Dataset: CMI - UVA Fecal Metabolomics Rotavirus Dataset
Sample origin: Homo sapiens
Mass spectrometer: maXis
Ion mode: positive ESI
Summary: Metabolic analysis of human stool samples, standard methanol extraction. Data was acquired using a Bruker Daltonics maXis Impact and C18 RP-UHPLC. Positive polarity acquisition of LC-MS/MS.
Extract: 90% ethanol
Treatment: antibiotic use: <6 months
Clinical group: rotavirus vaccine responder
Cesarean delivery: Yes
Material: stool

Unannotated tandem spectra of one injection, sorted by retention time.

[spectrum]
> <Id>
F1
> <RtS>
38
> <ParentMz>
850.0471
808.004;100, 809.011;28, 850.044;22, 227.927;16, 675.973;13, 655.980;9
317.937;9, 248.916;9, 228.913;8, 319.942;7

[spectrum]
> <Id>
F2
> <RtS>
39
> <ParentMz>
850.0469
808.004;100, 245.936;11, 809.003;11, 655.970;10, 675.984;10, 227.927;9
175.987;9, 850.044;8, 228.909;8, 563.965;7

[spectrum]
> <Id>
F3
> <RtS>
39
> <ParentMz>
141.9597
84.960;100, 97.966;26, 95.087;18, 131.972;18, 113.963;13, 106.940;12
120.980;12, 90.948;11, 128.938;11, 97.066;10

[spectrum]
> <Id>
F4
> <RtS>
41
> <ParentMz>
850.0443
808.003;100, 809.005;15, 675.980;15, 850.051;9, 245.938;8, 153.987;8
563.971;8, 807.821;6, 809.990;6, 166.958;5

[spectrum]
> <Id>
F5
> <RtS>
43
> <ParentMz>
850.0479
808.004;100, 809.004;28, 245.938;12, 675.978;8, 563.972;7, 850.057;6
357.970;5, 247.935;5, 138.055;4, 565.916;4

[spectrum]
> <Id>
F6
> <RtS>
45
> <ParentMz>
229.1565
229.156;100, 149.060;73, 105.034;71, 113.036;33, 186.123;26, 86.097;22
170.119;20, 117.054;19, 161.011;17, 134.070;14

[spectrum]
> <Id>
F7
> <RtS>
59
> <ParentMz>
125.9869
84.961;100, 102.973;39, 99.006;11, 82.065;9, 84.051;6

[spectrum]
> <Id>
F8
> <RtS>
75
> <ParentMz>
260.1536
242.152;100, 214.153;74, 132.105;63, 84.047;54, 84.962;33, 176.980;28
205.037;25, 188.950;23, 177.984;23, 116.947;22

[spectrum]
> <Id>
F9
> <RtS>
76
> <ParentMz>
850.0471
808.004;100, 809.002;20, 850.044;14, 543.962;7, 675.974;7, 245.935;6
655.974;6, 246.923;5, 227.924;5

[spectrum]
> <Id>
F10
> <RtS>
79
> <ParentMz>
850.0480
808.001;100, 808.995;15, 245.938;14, 850.046;11, 563.965;9, 227.926;7
250.912;7, 228.911;6, 675.988;6, 299.928;6

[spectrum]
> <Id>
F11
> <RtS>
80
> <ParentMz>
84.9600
84.959;100, 84.077;13, 84.015;10

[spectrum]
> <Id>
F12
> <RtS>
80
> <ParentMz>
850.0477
807.999;100, 809.005;17, 675.985;8, 451.958;6, 212.920;5, 229.923;4
227.928;4

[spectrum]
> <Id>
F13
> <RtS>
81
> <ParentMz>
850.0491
807.999;100, 809.005;20, 850.043;12, 675.992;9, 245.936;9, 563.979;7
236.961;5, 227.932;5

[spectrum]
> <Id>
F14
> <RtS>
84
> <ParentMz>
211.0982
149.061;100, 105.039;60, 86.097;40, 189.055;34, 81.069;33, 150.063;33
80.993;32, 112.062;22, 153.063;22, 193.056;21

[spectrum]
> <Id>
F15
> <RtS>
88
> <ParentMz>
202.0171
118.944;100, 159.971;79, 84.960;69, 136.956;46, 141.958;32, 143.001;28
113.959;26, 97.970;24, 186.072;21, 100.992;20

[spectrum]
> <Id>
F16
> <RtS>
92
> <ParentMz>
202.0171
136.953;100, 118.943;67, 159.968;60, 141.961;52, 113.967;39, 84.959;24
131.979;23, 88.040;16, 98.976;16, 99.938;15

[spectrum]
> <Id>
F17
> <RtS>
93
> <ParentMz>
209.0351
84.960;100, 105.035;57, 121.070;34, 99.004;26, 138.931;21, 149.063;19
118.941;18, 145.022;17, 163.027;17, 102.971;17

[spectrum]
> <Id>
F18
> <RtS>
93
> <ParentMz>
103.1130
84.960;100, 84.082;11, 94.991;10, 79.058;10, 88.028;9

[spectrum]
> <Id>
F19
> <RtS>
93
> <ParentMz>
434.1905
434.188;100, 169.097;34, 127.087;26, 323.160;24, 239.195;20, 195.170;17
182.884;15, 112.038;14, 363.223;14, 124.009;13

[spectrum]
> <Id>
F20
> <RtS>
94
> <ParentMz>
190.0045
84.959;100, 125.987;56, 143.996;31, 160.975;16, 143.110;15, 146.963;14
141.050;13, 155.107;13, 162.968;13, 168.972;12

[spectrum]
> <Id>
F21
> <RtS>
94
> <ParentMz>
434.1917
434.190;100, 201.066;17, 198.164;10, 274.161;9, 193.051;9, 358.051;9
240.177;9, 144.013;8, 184.923;8, 373.303;8

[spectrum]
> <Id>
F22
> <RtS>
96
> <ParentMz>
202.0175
159.970;100, 136.957;66, 141.962;47, 118.944;46, 160.972;32, 113.964;25
97.968;24, 84.963;20, 136.071;14, 154.968;14

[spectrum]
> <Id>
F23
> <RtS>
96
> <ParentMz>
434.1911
434.193;100, 127.087;18, 201.071;15, 169.100;9, 323.168;8, 158.076;8
392.169;7, 332.964;7, 156.129;7, 168.123;6

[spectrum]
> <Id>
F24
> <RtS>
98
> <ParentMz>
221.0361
84.961;100, 136.957;28, 176.074;28, 179.000;23, 187.017;21, 211.014;21
193.004;19, 149.048;18, 202.099;18, 118.943;16

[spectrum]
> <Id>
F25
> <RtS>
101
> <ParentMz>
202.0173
118.945;100, 136.955;99, 159.972;92, 97.971;75, 113.964;70, 84.959;55
141.958;52, 161.010;29, 128.940;24, 100.993;23

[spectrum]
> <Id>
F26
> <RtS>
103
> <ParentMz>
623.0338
623.033;100, 245.938;65, 227.928;40, 289.946;32, 287.949;30, 393.973;27
229.924;26, 125.992;25, 413.977;25, 225.931;24

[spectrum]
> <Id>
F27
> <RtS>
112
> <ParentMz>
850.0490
807.999;100, 675.987;15, 809.000;14, 227.930;12, 471.971;6, 225.930;6
245.939;5, 299.931;5, 431.949;5, 236.960;5

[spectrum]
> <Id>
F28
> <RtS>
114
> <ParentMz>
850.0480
808.003;100, 245.940;15, 809.001;12, 675.979;11, 850.043;8, 225.935;5
248.924;5, 244.921;5, 809.984;4

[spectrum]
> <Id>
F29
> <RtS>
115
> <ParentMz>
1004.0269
943.995;100, 944.982;16, 102.973;15, 86.096;15, 84.079;10, 270.828;7
943.899;7, 922.030;6, 545.913;6, 531.488;6

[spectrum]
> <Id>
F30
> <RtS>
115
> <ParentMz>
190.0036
84.960;100, 125.986;29, 181.037;12, 143.963;8, 144.964;8, 162.972;8
121.070;8, 143.995;8, 98.957;7, 103.050;7

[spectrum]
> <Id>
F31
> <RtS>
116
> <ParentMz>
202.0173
159.973;100, 118.943;44, 141.958;32, 90.949;18, 92.951;18, 182.932;14
174.997;14, 136.952;13, 131.975;13, 80.995;12

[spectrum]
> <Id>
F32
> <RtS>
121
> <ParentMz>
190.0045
84.961;100, 144.002;24, 180.982;22, 142.963;15, 130.008;14, 125.988;14
162.096;13, 102.968;13, 87.028;12, 126.030;12

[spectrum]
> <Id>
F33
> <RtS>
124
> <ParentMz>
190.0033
84.960;100, 125.988;41, 162.967;24, 144.003;23, 130.967;22, 145.017;15
161.013;15, 163.032;15, 128.990;15, 146.022;13

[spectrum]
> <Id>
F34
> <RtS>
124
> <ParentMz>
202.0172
159.973;100, 118.944;95, 84.960;85, 141.959;75, 113.966;73, 97.968;60
136.957;44, 115.984;24, 114.965;17, 144.960;17

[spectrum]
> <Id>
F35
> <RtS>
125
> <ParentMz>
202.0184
118.945;100, 141.957;95, 159.968;63, 97.970;51, 113.962;50, 136.957;44
179.003;40, 192.042;24, 87.046;21, 142.981;20

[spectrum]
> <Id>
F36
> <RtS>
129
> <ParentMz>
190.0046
84.960;100, 125.986;18, 162.969;17, 181.041;15, 144.086;13, 144.957;12
100.968;11, 143.996;9, 134.971;8, 162.009;8

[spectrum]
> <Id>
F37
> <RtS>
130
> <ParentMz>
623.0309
623.028;100, 287.947;53, 227.928;41, 246.924;40, 331.951;39, 351.960;37
243.937;33, 247.932;33, 245.938;30, 289.953;28

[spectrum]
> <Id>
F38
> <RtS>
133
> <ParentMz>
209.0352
84.962;100, 149.060;62, 105.035;48, 181.042;45, 162.965;29, 145.018;21
100.969;21, 193.003;20, 80.994;16, 83.008;16

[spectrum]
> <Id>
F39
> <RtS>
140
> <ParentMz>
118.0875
118.089;100, 91.055;11, 101.059;6, 90.951;5

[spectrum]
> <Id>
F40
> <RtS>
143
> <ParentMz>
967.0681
922.015;100, 247.934;20, 321.932;14, 627.986;10, 204.094;9, 922.995;9
602.664;8, 340.923;8, 404.093;8, 482.825;8

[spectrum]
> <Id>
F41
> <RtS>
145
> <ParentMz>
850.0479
808.001;100, 809.005;18, 850.046;11, 245.937;10, 168.069;8, 138.055;8
227.927;6, 675.966;6, 228.912;5, 248.922;5

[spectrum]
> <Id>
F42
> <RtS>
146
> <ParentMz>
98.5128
87.005;100, 86.008;64, 77.999;46, 96.010;46, 80.992;38

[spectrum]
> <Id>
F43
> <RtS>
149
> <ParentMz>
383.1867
138.055;100, 126.056;32, 144.068;21, 168.066;20, 84.045;19, 330.179;17
129.104;15, 186.078;11, 157.099;10, 195.119;10

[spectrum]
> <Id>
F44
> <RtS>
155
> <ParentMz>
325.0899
148.043;100, 102.038;48, 178.055;15, 86.098;13, 120.080;9, 149.045;9
216.145;8, 122.028;7, 176.043;6, 236.149;5

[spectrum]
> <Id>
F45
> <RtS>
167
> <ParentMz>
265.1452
265.144;100, 159.118;52, 205.087;48, 159.084;42, 105.072;36, 193.084;32
209.104;32, 196.097;31, 79.052;31, 131.088;30

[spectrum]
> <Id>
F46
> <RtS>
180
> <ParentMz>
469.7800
89.060;100, 133.087;63, 177.114;27, 144.078;20, 166.091;18, 124.081;15
155.101;12, 188.105;11, 102.068;10, 87.043;9

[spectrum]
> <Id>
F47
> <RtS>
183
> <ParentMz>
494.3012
89.060;100, 133.087;74, 177.114;39, 80.055;33, 102.068;26, 124.083;19
151.039;15, 146.094;15, 87.043;14, 155.098;12

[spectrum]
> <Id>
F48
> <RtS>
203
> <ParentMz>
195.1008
85.028;100, 162.112;88, 185.084;72, 178.127;59, 137.031;58, 153.057;57
100.991;55, 121.031;55, 171.961;54, 91.060;53

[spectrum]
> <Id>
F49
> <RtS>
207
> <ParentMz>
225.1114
225.114;100, 183.103;30, 218.125;23, 127.042;22, 93.969;22, 136.111;22
107.082;21, 207.130;20, 180.142;20, 99.081;19

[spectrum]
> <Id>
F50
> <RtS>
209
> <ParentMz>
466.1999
466.198;100, 251.124;16, 463.266;15, 261.112;13, 464.270;12, 97.065;12
284.116;11, 446.245;11, 445.241;11, 227.131;11

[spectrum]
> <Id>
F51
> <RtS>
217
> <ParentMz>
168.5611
105.035;100, 112.992;28, 166.058;23, 157.051;21, 77.040;14, 96.998;14
115.007;14, 149.011;14, 143.053;10, 81.034;9

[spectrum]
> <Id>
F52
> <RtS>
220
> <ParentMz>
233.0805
233.082;100, 231.064;8, 174.060;8, 199.831;8, 181.038;8, 207.071;8
198.099;7, 115.005;7, 226.120;7, 105.035;7

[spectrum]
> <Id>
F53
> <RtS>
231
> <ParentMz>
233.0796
205.998;100, 135.121;88, 84.082;83, 192.085;83, 195.048;83, 216.082;83
216.126;81, 133.073;77, 81.070;71, 141.022;69

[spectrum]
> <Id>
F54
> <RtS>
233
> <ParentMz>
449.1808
449.175;100, 429.251;36, 245.143;19, 281.227;15, 166.122;14, 241.147;14
411.239;14, 81.073;13, 447.265;12, 105.037;9

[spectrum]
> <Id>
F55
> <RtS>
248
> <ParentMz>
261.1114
261.110;100, 92.059;14, 121.102;13, 86.096;12, 119.087;11, 229.026;11
253.149;11, 191.089;10, 202.015;10, 89.026;9

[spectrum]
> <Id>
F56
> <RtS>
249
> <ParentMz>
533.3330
125.096;100, 184.079;99, 104.107;80, 530.351;63, 373.223;62, 81.070;56
288.150;54, 531.248;53, 245.145;48, 369.235;45

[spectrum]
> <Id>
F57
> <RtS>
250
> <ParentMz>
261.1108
261.112;100, 133.063;12, 193.094;10, 86.098;10, 237.200;9, 175.094;9
246.221;9, 105.071;9, 180.078;8, 239.107;8

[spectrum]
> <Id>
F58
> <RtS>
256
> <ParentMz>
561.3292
561.336;100, 227.125;88, 125.100;59, 525.302;53, 189.114;40, 421.270;37
415.230;37, 559.330;34, 355.213;31, 213.118;30

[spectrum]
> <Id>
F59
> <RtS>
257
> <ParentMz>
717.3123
299.141;100, 431.191;22, 300.142;17, 409.167;14, 212.134;13, 257.133;11
191.145;9, 345.212;9, 333.204;8, 339.195;8

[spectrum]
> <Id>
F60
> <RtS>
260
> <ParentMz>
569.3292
569.328;100, 125.098;12, 245.141;8, 79.055;8, 189.110;7, 409.218;7
109.105;7, 295.156;7, 153.089;7, 567.336;7

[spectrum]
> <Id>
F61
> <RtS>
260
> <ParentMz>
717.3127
299.141;100, 300.144;20, 431.184;12, 271.145;8, 211.124;8, 225.106;7
239.119;6, 197.108;6, 212.132;4

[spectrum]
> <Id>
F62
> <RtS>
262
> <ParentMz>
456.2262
456.224;100, 326.069;20, 193.109;15, 84.960;14, 145.102;13, 104.985;13
163.078;13, 85.029;12, 125.095;11, 147.117;10

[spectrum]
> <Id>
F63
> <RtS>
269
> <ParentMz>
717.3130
299.141;100, 300.143;23, 431.184;12, 432.188;8, 271.144;6, 239.120;5
225.105;5, 211.127;4

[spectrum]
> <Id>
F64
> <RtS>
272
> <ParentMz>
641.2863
641.290;100, 245.072;48, 227.128;38, 227.060;34, 125.097;33, 453.181;29
301.101;24, 264.084;13, 179.040;12, 228.127;11

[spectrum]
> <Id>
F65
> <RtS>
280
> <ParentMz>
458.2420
458.241;100, 255.122;26, 119.086;20, 102.966;20, 125.043;18, 85.012;17
137.131;17, 161.127;16, 121.100;16, 167.107;15

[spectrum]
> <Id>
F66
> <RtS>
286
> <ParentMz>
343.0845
105.034;100, 149.061;68, 283.028;28, 285.030;18, 77.039;13, 267.017;10
265.011;10, 106.038;8, 287.023;6, 150.064;6

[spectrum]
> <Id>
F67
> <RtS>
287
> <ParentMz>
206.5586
105.035;100, 197.013;21, 179.005;18, 160.991;14, 77.040;8, 106.037;7
95.048;5, 150.984;4, 117.005;4, 160.887;4

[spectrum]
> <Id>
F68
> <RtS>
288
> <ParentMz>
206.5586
105.035;100, 197.019;18, 179.006;17, 77.038;14, 117.003;7, 160.989;6
185.959;6, 171.001;5, 179.034;5, 161.999;5

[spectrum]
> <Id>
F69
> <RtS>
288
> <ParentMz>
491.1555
334.099;100, 149.061;22, 105.034;19, 335.104;10, 179.003;9, 215.026;7
197.012;5, 160.991;5, 117.002;5, 475.102;4

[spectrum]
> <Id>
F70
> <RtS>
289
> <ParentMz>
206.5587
105.034;100, 179.008;32, 81.035;18, 94.064;17, 106.039;15, 96.055;13
204.056;13, 122.051;12, 114.957;11, 197.014;11

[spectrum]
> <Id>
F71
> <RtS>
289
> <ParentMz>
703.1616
407.060;100, 409.054;35, 215.024;30, 160.992;22, 179.003;22, 389.048;20
197.012;18, 285.060;14, 149.062;10, 337.103;10

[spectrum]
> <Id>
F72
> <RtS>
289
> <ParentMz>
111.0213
96.010;100, 97.010;73, 88.004;67, 89.002;64, 87.005;29, 97.028;29
78.000;28, 78.995;24, 79.020;15, 98.960;14

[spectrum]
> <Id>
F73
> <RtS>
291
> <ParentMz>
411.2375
411.239;100, 377.256;6, 137.030;5, 409.285;5, 136.925;4, 125.098;4
175.123;4, 137.096;4, 409.349;4, 155.110;4

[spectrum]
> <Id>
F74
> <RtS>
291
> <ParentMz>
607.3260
337.107;100, 338.111;19, 605.423;11, 291.193;10, 125.103;10, 605.394;9
340.118;6, 165.018;6, 604.439;6, 149.060;6

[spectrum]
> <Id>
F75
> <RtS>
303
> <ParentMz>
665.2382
351.122;100, 337.105;81, 352.125;25, 338.106;11, 199.129;9, 133.091;9
649.418;7, 245.153;7, 251.245;6, 126.099;6

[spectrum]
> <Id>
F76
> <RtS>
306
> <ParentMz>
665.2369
351.125;100, 337.109;58, 352.125;20, 89.059;18, 338.109;9, 177.112;9
133.089;8, 661.631;7, 155.099;7, 661.872;6

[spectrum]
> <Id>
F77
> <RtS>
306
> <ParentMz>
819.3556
819.355;100, 183.120;15, 815.472;13, 579.266;12, 816.482;11, 177.107;10
519.243;10, 377.220;8, 779.349;8, 156.090;7

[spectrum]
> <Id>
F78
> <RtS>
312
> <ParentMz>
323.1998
137.000;100, 109.006;19, 155.014;11, 267.142;11, 211.071;9, 323.198;6
138.005;6, 193.044;6, 118.920;5, 249.147;5

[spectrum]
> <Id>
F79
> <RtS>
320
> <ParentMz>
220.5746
105.034;100, 197.013;36, 215.021;23, 179.002;23, 160.992;21, 106.038;17
77.037;13, 200.990;9, 204.155;9, 152.991;7

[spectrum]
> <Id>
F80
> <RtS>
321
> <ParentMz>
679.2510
337.107;100, 365.141;63, 338.115;32, 366.145;9, 676.901;5, 335.223;5
335.148;5, 133.084;4, 213.123;4, 163.111;4

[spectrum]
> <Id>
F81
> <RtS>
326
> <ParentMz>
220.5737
105.034;100, 215.022;18, 106.037;11, 179.002;10, 160.993;10, 77.039;9
209.070;7, 161.097;7, 197.014;7, 163.078;5

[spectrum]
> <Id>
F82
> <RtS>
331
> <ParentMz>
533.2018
362.129;100, 105.034;38, 163.078;26, 301.111;19, 503.139;14, 363.133;13
179.003;8, 160.992;8, 215.025;6, 197.014;6

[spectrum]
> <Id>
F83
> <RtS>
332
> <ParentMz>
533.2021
362.129;100, 105.034;36, 163.077;26, 301.110;23, 503.140;14, 363.131;10
179.002;10, 197.014;9, 160.992;6, 215.025;5

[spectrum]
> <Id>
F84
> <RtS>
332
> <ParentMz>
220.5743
105.035;100, 215.024;30, 163.076;25, 197.013;19, 160.993;18, 179.005;16
77.040;9, 209.066;8, 218.076;8, 106.040;7

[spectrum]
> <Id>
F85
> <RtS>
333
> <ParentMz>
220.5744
105.033;100, 197.016;33, 179.003;15, 215.021;14, 160.994;12, 106.040;11
209.064;10, 163.075;8, 218.075;7, 77.039;7

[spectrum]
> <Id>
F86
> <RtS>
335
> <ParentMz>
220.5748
105.034;100, 165.987;23, 88.933;16, 197.128;16, 171.000;15, 199.016;15
179.018;15, 217.080;13, 133.023;12, 184.003;12

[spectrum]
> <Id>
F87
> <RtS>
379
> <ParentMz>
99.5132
97.009;100, 88.004;38, 87.005;27, 96.014;13, 77.934;13, 76.021;12
98.009;11, 97.950;8

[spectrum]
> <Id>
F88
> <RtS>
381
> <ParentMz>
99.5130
97.010;100, 88.005;31, 84.995;19, 96.010;16, 98.007;13, 85.024;10
93.947;8, 79.997;8, 87.005;8, 91.005;8

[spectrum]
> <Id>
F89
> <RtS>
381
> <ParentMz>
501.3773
501.379;100, 443.336;4, 415.182;3, 240.985;3, 258.994;3, 433.210;3
451.207;2, 475.172;2, 302.262;2, 109.101;2

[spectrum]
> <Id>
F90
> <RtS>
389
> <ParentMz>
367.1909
365.141;100, 339.169;98, 321.159;36, 174.990;31, 171.002;31, 301.141;30
141.001;27, 156.982;25, 176.987;24, 340.168;22

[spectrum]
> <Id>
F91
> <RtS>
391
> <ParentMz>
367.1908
365.140;100, 303.149;54, 339.169;52, 174.992;37, 116.975;30, 140.000;29
189.003;27, 165.024;22, 260.882;22, 305.141;22

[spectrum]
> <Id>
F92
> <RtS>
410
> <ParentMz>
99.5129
97.010;100, 88.004;51, 89.004;15, 79.000;13, 98.006;13, 80.000;4

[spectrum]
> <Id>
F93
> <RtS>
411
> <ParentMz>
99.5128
97.010;100, 88.004;53, 98.008;22, 87.006;13, 96.010;10, 79.000;8
89.003;8, 94.028;5, 84.994;4, 88.026;4

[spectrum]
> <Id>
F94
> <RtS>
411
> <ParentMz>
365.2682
365.264;100, 319.195;14, 227.125;13, 278.915;12, 305.180;11, 165.026;10
219.113;10, 122.060;10, 281.966;10, 221.010;9

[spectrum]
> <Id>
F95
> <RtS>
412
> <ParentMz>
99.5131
97.010;100, 88.003;68, 98.009;29, 89.002;22, 79.024;9, 84.947;7

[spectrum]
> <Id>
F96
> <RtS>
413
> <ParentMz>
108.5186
98.013;100, 106.017;77, 97.011;65, 96.008;46, 79.002;32, 98.965;22
81.038;18, 106.072;17, 85.009;10

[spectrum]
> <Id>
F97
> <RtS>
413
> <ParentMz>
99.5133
97.010;100, 88.005;82, 78.999;28, 98.008;20, 89.000;19, 83.997;14
86.937;13, 80.116;8

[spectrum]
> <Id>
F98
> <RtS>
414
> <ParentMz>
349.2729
349.275;100, 111.044;11, 135.077;8, 265.057;8, 139.961;7, 163.039;7
306.261;7, 347.169;7, 164.073;6, 216.069;6

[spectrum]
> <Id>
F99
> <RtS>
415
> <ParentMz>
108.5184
97.010;100, 98.015;33, 79.000;19, 106.017;18, 88.998;16, 98.953;14
96.009;13, 88.004;10, 87.000;9

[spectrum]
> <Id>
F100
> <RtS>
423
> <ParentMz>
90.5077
88.005;100, 88.021;52, 79.002;46, 78.000;31, 83.997;30
